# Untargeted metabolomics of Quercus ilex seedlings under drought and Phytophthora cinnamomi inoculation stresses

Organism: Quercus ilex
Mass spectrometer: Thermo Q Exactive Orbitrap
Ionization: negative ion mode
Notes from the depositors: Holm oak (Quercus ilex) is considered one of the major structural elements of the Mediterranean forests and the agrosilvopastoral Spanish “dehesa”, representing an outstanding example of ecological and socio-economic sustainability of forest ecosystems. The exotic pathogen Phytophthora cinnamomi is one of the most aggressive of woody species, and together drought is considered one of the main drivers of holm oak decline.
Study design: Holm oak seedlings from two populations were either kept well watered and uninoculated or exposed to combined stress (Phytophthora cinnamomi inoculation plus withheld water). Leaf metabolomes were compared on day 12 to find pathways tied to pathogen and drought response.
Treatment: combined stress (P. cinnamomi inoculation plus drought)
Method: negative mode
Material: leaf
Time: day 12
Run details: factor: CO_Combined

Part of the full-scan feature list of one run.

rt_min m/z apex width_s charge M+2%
8.72 697.416 8.9e5 3 1 -
8.73 78.959 2.2e6 6 - -
8.74 955.139 1.1e6 3 - -
8.74 891.176 1.2e6 3 1 -
8.75 937.181 3.8e6 3 1 16
8.75 695.401 1.4e6 3 1 -
8.75 845.169 1.2e6 3 1 14
8.75 115.921 3.9e6 1 - -
8.75 577.286 3.4e6 3 1 -
8.75 266.919 2.2e6 86 - -
8.77 131.944 1.6e6 4 - -
8.78 144.923 2.3e6 3 - -
8.78 115.921 4.3e6 2 - -
8.78 243.160 9.0e5 3 - -
8.80 827.443 7.3e6 3 1 15
8.80 895.431 2.0e6 3 1 -
8.80 194.082 1.7e6 3 1 -
8.80 115.921 4.4e6 2 - -
8.80 131.944 1.6e6 1 - -
8.80 825.428 1.6e6 3 1 -
8.80 587.249 9.7e5 3 1 -
8.80 575.270 8.6e5 3 1 -
8.81 271.098 1.4e6 3 1 -
8.82 160.977 1.1e6 76 - -
8.83 254.926 2.9e6 42 - -
8.83 114.990 2.0e6 254 - -
8.83 248.080 1.1e6 36 - -
8.83 445.244 9.5e5 12 1 -
8.83 316.897 9.2e5 43 - -
8.84 389.291 5.2e6 7 1 -
8.84 112.982 3.5e6 2 - -
8.84 310.931 3.0e6 68 - -
8.84 144.923 2.6e6 9 - -
8.84 226.966 9.7e5 44 - -
8.85 313.238 1.4e6 3 1 -
8.85 390.901 1.0e6 39 - -
8.85 781.347 8.4e5 2 1 19
8.85 695.401 7.1e6 3 1 11
8.85 115.921 4.8e6 3 - -
8.85 763.388 3.0e6 3 1 11
8.85 78.959 2.2e6 5 - -
8.85 285.113 1.2e6 3 - -
8.85 99.926 1.0e6 7 - -
8.86 192.929 7.6e5 88 - -
8.86 514.893 8.5e5 36 - -
8.86 128.950 8.4e5 34 - -
8.86 391.307 8.1e5 5 1 -
8.87 456.219 2.0e6 2 1 -
8.87 89.024 1.4e6 3 - -
8.87 316.948 5.6e6 68 - -
8.87 117.929 2.7e6 8 - -
8.87 158.978 2.3e6 88 - -
8.87 322.914 1.9e6 41 - -
8.87 102.957 1.2e6 15 - -
8.88 110.976 5.6e6 9 - -
8.88 895.431 3.3e6 3 1 14
8.88 446.906 1.2e6 43 - -
8.88 459.202 8.3e5 2 1 -
8.88 963.418 7.5e5 3 1 -
8.88 131.944 1.7e6 5 - -
8.89 98.939 1.1e6 25 - -
8.90 452.923 2.1e6 62 - -
8.90 112.982 3.1e6 4 - -
8.90 911.374 7.8e5 3 - -
8.91 975.418 2.0e6 3 1 -
8.91 925.389 1.8e6 3 1 -
8.91 891.415 1.7e6 3 1 -
8.92 93.273 8.6e5 3 - -
8.93 112.982 2.9e6 6 - -
8.93 115.921 3.8e6 6 - -
8.94 317.142 2.4e6 2 1 -
8.94 390.294 8.6e5 3 - -
8.94 509.236 8.0e5 3 1 -
8.95 93.497 2.1e6 1 - -
8.95 457.278 1.6e6 3 1 -
8.95 93.609 1.3e6 2 - -
8.96 696.405 9.0e5 3 - -
8.96 858.450 7.7e5 3 1 -
8.96 763.389 1.1e6 4 1 14
8.97 93.499 6.0e6 3 - -
8.97 93.497 3.8e6 3 - -
8.97 831.431 2.1e6 3 1 34
8.97 93.610 2.1e6 2 - -
8.97 93.608 1.8e6 2 - -
8.97 913.390 1.3e6 4 1 -
8.97 795.453 1.1e6 3 1 27
8.97 101.053 7.9e5 2 - -
8.97 101.051 7.7e5 3 - -
8.97 927.405 4.9e6 3 1 22
8.97 893.431 4.3e6 4 1 -
8.97 695.401 2.1e6 3 - -
8.98 331.249 8.5e5 3 1 -
8.98 971.416 8.4e5 4 - -
8.99 977.434 2.7e6 4 1 18
8.99 412.966 1.8e6 3 - -
8.99 93.610 1.5e6 2 - -
8.99 961.418 8.9e5 4 1 -
8.99 368.976 7.6e5 2 - -
9.00 162.020 9.2e5 5 - -
9.00 559.276 6.3e6 3 1 -
9.00 110.976 4.7e6 4 - -
9.00 78.959 1.8e6 3 - -
9.00 446.906 1.2e6 3 1 -
9.00 102.957 7.4e5 3 - -
9.01 164.957 6.5e6 3 - -
9.01 520.910 3.6e6 2 1 -
9.01 452.923 2.2e6 3 1 -
9.01 322.913 1.1e6 3 - -
9.01 248.909 7.7e5 3 - -
9.01 232.944 2.1e6 3 - -
9.01 254.926 1.8e6 3 - -
9.02 975.418 1.2e6 2 1 -
9.02 891.415 9.4e5 2 1 -
9.03 925.388 1.4e6 2 1 -
9.03 93.608 1.2e6 1 - -
9.04 248.947 9.3e5 18 - -
9.05 93.497 2.9e6 1 - -
9.05 761.373 8.5e6 3 1 -
9.05 93.499 4.9e6 3 - -
9.05 927.405 3.5e6 3 1 23
9.05 93.610 1.9e6 3 - -
9.05 831.431 1.7e6 3 1 39
9.06 893.430 3.7e6 4 1 15
9.06 93.497 3.3e6 3 - -
9.06 913.390 1.2e6 4 1 21
9.06 795.453 1.1e6 3 1 -
9.06 971.416 7.6e5 4 1 25
9.07 166.994 8.2e6 18 1 -
9.07 154.974 5.3e6 18 - -
9.07 627.263 2.7e6 3 1 -
9.07 560.279 1.7e6 3 - -
9.07 89.024 1.3e6 6 - -
9.09 130.944 9.3e6 1 - -
9.09 445.244 9.8e5 3 1 -
9.09 745.379 7.8e5 3 1 -
9.09 677.390 7.5e5 3 1 -
9.10 113.555 1.2e6 2 - -
9.10 112.419 1.1e6 2 - -
9.11 825.464 9.3e5 2 1 12
9.11 781.347 2.8e6 3 1 16
9.11 831.376 2.6e6 3 1 11
9.11 77.270 2.3e6 2 - -
9.11 765.352 2.0e6 3 1 -
9.11 77.268 1.6e6 3 - -
9.11 77.381 8.0e5 3 - -
9.11 767.328 8.0e5 3 1 14
9.12 112.982 3.3e6 9 - -
9.12 685.372 1.4e6 3 1 35
9.13 269.122 3.4e6 3 1 4
9.13 78.959 2.0e6 5 - -
9.13 113.024 1.1e6 7 - -
9.13 113.556 7.9e5 3 - -
9.15 112.981 3.1e6 11 - -
9.15 761.373 6.7e6 3 1 -
9.15 349.215 3.9e6 3 1 32
9.15 829.360 9.5e5 3 1 -
9.16 779.331 1.6e6 3 1 -
9.16 309.207 8.2e5 4 - -
9.16 89.024 1.2e6 3 - -
9.17 144.923 2.5e6 9 - -
9.17 78.959 2.0e6 3 - -
9.18 77.268 7.9e5 1 - -
9.19 112.982 2.8e6 6 - -
9.19 781.347 3.1e6 3 1 17
9.19 767.331 7.9e5 3 1 -
9.19 815.360 7.8e5 3 1 -
9.20 747.370 2.2e6 3 1 12
9.20 77.270 2.1e6 2 - -
9.20 77.268 1.4e6 3 - -
9.20 385.938 8.1e5 10 - -
9.20 77.381 7.5e5 3 - -
9.20 831.376 2.6e6 3 1 -
9.20 685.372 1.5e6 3 1 31
9.20 89.024 1.1e6 3 - -
9.21 629.279 9.2e5 3 1 -
9.22 893.452 7.2e6 3 1 17
9.22 561.292 4.1e6 3 1 8
9.22 911.410 1.3e6 3 1 22
9.23 961.439 1.1e6 3 1 17
9.23 239.067 1.0e6 3 1 -
9.24 520.910 4.6e6 10 - -
9.24 663.375 9.0e5 3 1 -
9.24 78.959 2.0e6 2 - -
9.25 91.004 4.7e6 75 - -
9.25 89.024 1.3e6 3 - -
9.26 233.155 2.4e6 3 1 -
9.26 118.927 8.1e5 13 - -
9.27 115.921 5.2e6 7 - -
9.27 131.944 1.8e6 8 - -
9.28 102.957 1.4e6 22 - -
9.28 99.926 1.1e6 17 - -
9.29 144.923 3.4e6 6 - -
9.29 98.939 1.2e6 10 - -
9.29 117.929 2.5e6 91 - -
9.29 221.947 2.0e6 56 - -
9.29 235.926 9.8e5 54 - -
9.30 269.131 4.6e6 3 1 -
9.30 78.959 2.0e6 5 - -
9.32 248.080 1.2e6 47 2 -
9.32 257.212 8.4e5 3 1 -
